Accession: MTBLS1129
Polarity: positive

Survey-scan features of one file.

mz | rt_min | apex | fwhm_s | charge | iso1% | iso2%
430.997 | 2.75 | 4.8e3 | 2 | - | - | -
717.702 | 2.75 | 4.2e3 | 2 | - | - | -
492.773 | 2.75 | 4.0e3 | 2 | - | - | -
300.198 | 2.76 | 9.7e3 | 3 | 2 | 38 | -
523.278 | 2.76 | 8.4e3 | 3 | 2 | 52 | -
876.893 | 2.76 | 8.2e3 | 2 | 2 | 85 | -
378.164 | 2.76 | 7.7e3 | 3 | - | - | -
448.696 | 2.76 | 7.2e3 | 3 | - | - | -
535.309 | 2.76 | 6.8e3 | 3 | 2 | 50 | -
263.138 | 2.76 | 5.9e3 | 4 | - | - | -
448.440 | 2.76 | 5.5e3 | 2 | - | - | -
389.238 | 2.76 | 4.6e3 | 4 | - | - | -
576.801 | 2.76 | 4.0e3 | 3 | - | - | -
737.387 | 2.76 | 4.0e3 | 3 | - | - | -
400.996 | 2.76 | 3.8e3 | 2 | - | - | -
343.538 | 2.76 | 8.7e3 | 3 | 3 | 51 | -
526.069 | 2.76 | 7.9e3 | 2 | - | - | -
551.789 | 2.76 | 6.5e3 | 3 | - | - | -
515.299 | 2.76 | 6.3e3 | 2 | 2 | 65 | -
514.803 | 2.76 | 5.7e3 | 2 | - | - | -
597.581 | 2.76 | 5.4e3 | 2 | 3 | 95 | -
194.156 | 2.76 | 5.2e3 | 3 | - | - | -
441.438 | 2.76 | 4.2e3 | 3 | - | - | -
384.873 | 2.76 | 3.9e3 | 2 | - | - | -
343.129 | 2.77 | 1.3e4 | 3 | - | - | -
525.867 | 2.77 | 1.0e4 | 2 | - | - | -
525.665 | 2.77 | 8.1e3 | 2 | - | - | -
656.834 | 2.77 | 7.4e3 | 1 | 2 | 95 | -
657.077 | 2.77 | 6.9e3 | 2 | 2 | 54 | -
369.193 | 2.77 | 6.8e3 | 2 | 2 | 50 | -
435.190 | 2.77 | 5.9e3 | 3 | - | - | -
551.544 | 2.77 | 5.9e3 | 2 | 2 | 70 | -
329.149 | 2.77 | 5.9e3 | 2 | - | - | -
711.349 | 2.77 | 5.5e3 | 1 | - | - | -
761.401 | 2.77 | 5.3e3 | 2 | 1 | 47 | -
365.188 | 2.77 | 4.4e3 | 2 | - | - | -
441.640 | 2.77 | 4.3e3 | 2 | - | - | -
401.242 | 2.77 | 4.1e3 | 5 | - | - | -
456.484 | 2.78 | 2.0e4 | 2 | - | - | -
507.935 | 2.78 | 1.3e4 | 2 | 3 | 95 | -
245.183 | 2.78 | 1.3e4 | 3 | - | - | -
381.206 | 2.78 | 1.1e4 | 3 | 2 | 29 | -
255.945 | 2.78 | 1.1e4 | 3 | - | - | -
607.976 | 2.78 | 9.5e3 | 2 | 3 | 107 | -
558.949 | 2.78 | 9.5e3 | 2 | 3 | 94 | -
279.092 | 2.78 | 7.5e3 | 40 | - | - | -
419.714 | 2.78 | 7.3e3 | 2 | - | - | -
381.454 | 2.78 | 6.3e3 | 3 | - | - | -
492.651 | 2.78 | 5.9e3 | 2 | - | - | -
757.444 | 2.78 | 5.2e3 | 2 | 2 | 78 | -
676.332 | 2.78 | 4.8e3 | 3 | - | - | -
492.447 | 2.78 | 4.6e3 | 2 | - | - | -
403.250 | 2.78 | 4.6e3 | 2 | - | - | -
580.336 | 2.78 | 4.3e3 | 2 | - | - | -
456.983 | 2.78 | 4.2e3 | 2 | - | - | -
538.257 | 2.78 | 4.2e3 | 2 | - | - | -
453.752 | 2.78 | 3.7e3 | 2 | - | - | -
701.352 | 2.78 | 1.0e4 | 2 | 2 | 87 | -
248.220 | 2.78 | 9.0e3 | 3 | - | - | -
502.263 | 2.78 | 9.0e3 | 2 | 3 | 84 | -
272.933 | 2.78 | 5.8e3 | 15 | - | - | -
419.462 | 2.78 | 5.6e3 | 2 | 2 | 59 | -
779.416 | 2.78 | 5.6e3 | 3 | 2 | 71 | -
421.726 | 2.78 | 5.1e3 | 2 | - | - | -
615.307 | 2.78 | 5.1e3 | 3 | - | - | -
666.646 | 2.78 | 4.5e3 | 2 | 3 | 107 | -
615.555 | 2.78 | 4.2e3 | 2 | - | - | -
534.318 | 2.78 | 4.2e3 | 3 | - | - | -
661.340 | 2.78 | 4.0e3 | 2 | - | - | -
674.878 | 2.78 | 3.8e3 | 2 | - | - | -
397.231 | 2.78 | 3.8e3 | 3 | - | - | -
442.926 | 2.79 | 1.8e4 | 2 | 3 | 83 | -
663.886 | 2.79 | 1.5e4 | 2 | 2 | 84 | -
592.839 | 2.79 | 9.4e3 | 3 | 2 | 76 | -
656.606 | 2.79 | 8.9e3 | 2 | - | - | -
656.354 | 2.79 | 6.6e3 | 2 | - | - | -
533.308 | 2.79 | 5.5e3 | 4 | - | - | -
632.790 | 2.79 | 4.6e3 | 2 | - | - | -
479.724 | 2.79 | 4.4e3 | 2 | 2 | 77 | -
359.227 | 2.79 | 1.7e4 | 2 | - | - | -
420.762 | 2.79 | 7.8e3 | 3 | - | - | -
489.259 | 2.79 | 5.7e3 | 3 | - | - | -
547.276 | 2.79 | 5.0e3 | 3 | - | - | -
770.855 | 2.79 | 4.9e3 | 2 | 2 | 83 | -
882.564 | 2.79 | 4.7e3 | 2 | - | - | -
455.572 | 2.79 | 4.6e3 | 2 | - | - | -
430.434 | 2.80 | 1.6e4 | 3 | - | - | -
481.496 | 2.80 | 1.0e4 | 2 | - | - | -
425.747 | 2.80 | 1.0e4 | 2 | 2 | 58 | -
538.039 | 2.80 | 9.9e3 | 3 | - | - | -
481.747 | 2.80 | 9.8e3 | 3 | - | - | -
567.333 | 2.80 | 9.8e3 | 3 | 3 | 74 | -
546.781 | 2.80 | 4.3e3 | 2 | - | - | -
455.912 | 2.80 | 4.1e3 | 3 | - | - | -
641.656 | 2.80 | 3.9e3 | 2 | 3 | 122 | -
716.044 | 2.80 | 1.5e4 | 3 | 3 | 142 | -
575.316 | 2.80 | 1.1e4 | 3 | 2 | 55 | -
426.000 | 2.80 | 9.1e3 | 2 | - | - | -
430.634 | 2.80 | 8.2e3 | 2 | - | - | -
609.819 | 2.80 | 7.4e3 | 1 | 2 | 74 | -
